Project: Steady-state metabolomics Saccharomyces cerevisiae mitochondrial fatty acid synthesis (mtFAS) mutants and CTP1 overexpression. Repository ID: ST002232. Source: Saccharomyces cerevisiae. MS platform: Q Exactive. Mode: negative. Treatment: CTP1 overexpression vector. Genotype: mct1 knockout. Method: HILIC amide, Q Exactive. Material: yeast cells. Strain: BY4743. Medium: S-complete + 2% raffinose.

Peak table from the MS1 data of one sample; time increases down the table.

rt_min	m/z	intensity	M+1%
1.79	346.286	1.4e6	-
1.80	233.155	4.7e6	-
1.80	81.046	4.3e6	-
1.80	313.217	3.6e6	-
1.80	247.170	2.0e6	-
1.80	190.110	1.7e6	-
1.80	217.084	1.5e6	-
1.80	311.187	1.5e6	-
1.80	313.079	1.3e6	-
1.80	82.041	5.4e6	-
1.80	201.042	1.6e6	-
1.81	82.030	6.3e6	-
1.81	150.031	3.2e6	-
1.81	176.998	2.4e6	-
1.81	121.028	3.5e6	-
1.81	138.031	2.3e6	-
1.81	168.032	1.5e6	-
1.82	120.021	7.9e6	-
1.82	110.976	6.6e6	-
1.82	221.155	6.0e6	-
1.82	108.021	5.4e6	-
1.82	144.021	3.1e6	-
1.82	124.016	2.7e6	-
1.82	297.047	2.7e6	-
1.82	257.212	2.2e6	-
1.82	106.005	1.6e6	-
1.82	331.228	3.9e6	-
1.82	91.022	3.2e6	-
1.82	146.047	3.1e6	-
1.82	202.110	2.3e6	-
1.82	294.244	2.0e6	-
1.82	215.069	1.9e6	-
1.82	270.100	1.4e6	-
1.82	242.068	1.3e6	-
1.83	420.251	3.3e6	-
1.83	279.233	9.6e6	21
1.83	267.233	7.3e6	-
1.83	417.322	7.0e6	25
1.83	279.124	6.3e6	-
1.83	696.456	3.2e6	-
1.83	248.080	3.1e6	-
1.83	629.473	2.8e6	-
1.83	403.306	1.7e6	-
1.83	417.251	1.5e6	-
1.83	207.139	1.4e6	-
1.83	335.234	1.9e6	-
1.83	177.042	1.8e6	-
1.83	133.057	1.4e6	-
1.84	211.134	3.2e6	-
1.84	239.060	7.4e6	-
1.84	385.146	6.6e6	-
1.84	628.470	6.4e6	-
1.84	82.954	6.0e6	-
1.84	289.110	5.5e6	-
1.84	135.971	3.6e6	-
1.84	413.124	3.3e6	-
1.84	224.028	2.9e6	-
1.84	185.028	2.5e6	-
1.84	97.005	2.2e6	-
1.84	219.103	1.9e6	-
1.84	216.053	1.7e6	-
1.84	215.058	1.6e6	-
1.84	214.093	1.3e6	-
1.85	341.270	6.4e6	28
1.85	225.025	2.2e6	-
1.85	268.200	2.0e6	-
1.85	616.357	1.8e6	-
1.85	167.144	1.5e6	-
1.85	413.211	1.5e6	-
1.85	283.191	9.4e6	-
1.85	683.417	4.4e6	-
1.85	389.291	3.2e6	-
1.85	287.223	2.7e6	-
1.85	241.121	2.7e6	-
1.85	317.260	2.1e6	-
1.85	372.266	1.8e6	-
1.85	268.095	1.7e6	-
1.85	277.229	1.6e6	-
1.85	74.270	1.3e6	-
1.85	173.058	1.3e6	-
1.86	670.441	7.9e6	22
1.86	312.218	3.2e6	-
1.86	284.223	3.1e6	-
1.86	251.202	3.0e6	-
1.86	230.068	2.0e6	-
1.86	507.048	1.5e6	-
1.86	533.080	7.7e6	-
1.86	318.255	6.4e6	22
1.86	707.110	6.1e6	-
1.86	615.354	5.4e6	-
1.86	365.200	5.3e6	-
1.86	614.342	4.9e6	-
1.86	627.153	4.2e6	-
1.86	380.219	3.6e6	-
1.86	292.228	3.1e6	-
1.86	353.190	3.0e6	-
1.86	672.138	3.0e6	-
1.86	457.226	3.0e6	-
1.86	611.525	2.2e6	-
1.86	473.283	2.0e6	-
1.86	229.181	1.9e6	-
1.86	387.143	1.9e6	-
1.86	325.275	1.8e6	-
1.86	341.232	1.6e6	-
1.86	566.998	1.5e6	-
1.87	171.103	4.9e6	-
1.87	133.066	2.9e6	-
1.87	199.098	2.2e6	-
1.87	219.089	1.4e6	-
1.87	241.217	4.6e6	-
1.87	429.155	1.8e6	-
1.87	263.165	1.8e6	-
1.87	434.012	1.6e6	-
1.87	625.505	1.3e6	-
1.87	393.195	8.6e6	22
1.87	613.338	8.1e6	-
1.87	695.453	6.8e6	-
1.87	74.160	5.9e6	-
1.87	395.211	5.0e6	-
1.87	337.169	4.9e6	-
1.87	340.228	4.4e6	-
1.87	265.148	4.3e6	-
1.87	558.284	4.0e6	-
1.87	499.364	3.3e6	-
1.87	421.272	3.0e6	-
1.87	525.379	2.6e6	-
1.87	74.159	2.4e6	-
1.87	74.272	2.3e6	-
1.87	477.182	1.4e6	-
1.88	653.302	6.1e6	41
1.88	393.241	2.9e6	-
1.88	82.041	2.7e6	-
1.88	194.119	1.8e6	-
1.88	157.087	1.4e6	-
1.88	292.055	1.3e6	-
1.88	137.987	1.3e6	-
1.88	110.958	7.6e6	-
1.88	239.202	7.3e6	14
1.88	433.012	3.7e6	-
1.88	728.446	2.5e6	-
1.88	215.165	2.5e6	-
1.88	684.420	1.7e6	-
1.88	112.972	1.6e6	-
1.88	275.094	1.6e6	-
1.88	417.286	1.5e6	-
1.88	134.048	1.4e6	-
1.88	465.169	1.3e6	-
1.89	231.175	3.1e6	-
1.89	117.929	2.2e6	-
1.89	194.906	5.5e6	-
1.89	98.956	5.3e6	-
1.89	156.964	3.0e6	-
1.89	226.190	2.7e6	-
1.89	159.082	2.4e6	-
1.89	431.302	2.0e6	-
1.89	171.012	1.5e6	-
1.89	492.979	1.3e6	-
1.89	128.036	1.2e6	-
1.90	641.406	6.2e6	50
1.90	727.443	5.1e6	-
1.90	326.147	3.6e6	60
1.90	249.150	3.3e6	-
1.90	488.193	2.5e6	-
1.90	461.182	1.8e6	-
1.90	247.170	1.5e6	-
1.90	98.036	1.3e6	-
1.90	432.288	7.3e6	27
1.90	445.187	4.7e6	31
1.90	671.312	4.5e6	-
1.90	430.194	3.7e6	-
1.90	561.133	3.0e6	-
1.90	493.154	2.8e6	-
1.90	493.245	2.6e6	-
1.90	551.077	2.4e6	-
1.90	470.182	2.1e6	-
1.90	477.168	2.0e6	-
1.90	440.208	1.7e6	-
1.90	827.401	1.6e6	-
1.90	283.147	1.6e6	-
1.90	271.228	1.0e7	18
1.90	335.152	4.2e6	48
1.90	452.158	2.7e6	-
1.90	367.180	1.5e6	-
1.90	476.201	1.3e6	-
1.91	433.317	3.0e6	-
1.91	213.186	2.1e6	-
1.91	283.228	2.1e6	-
1.91	81.046	2.1e6	-
1.91	309.171	1.9e6	-
1.91	485.349	1.6e6	-
1.91	495.214	1.3e6	-
1.91	82.041	3.5e6	-
1.91	261.016	2.4e6	-
1.91	174.042	2.1e6	-
1.91	489.213	2.0e6	-
1.91	346.177	1.8e6	-
1.91	351.218	1.8e6	-
1.91	491.193	1.6e6	-
1.92	163.040	3.6e6	-
1.92	509.203	2.2e6	-
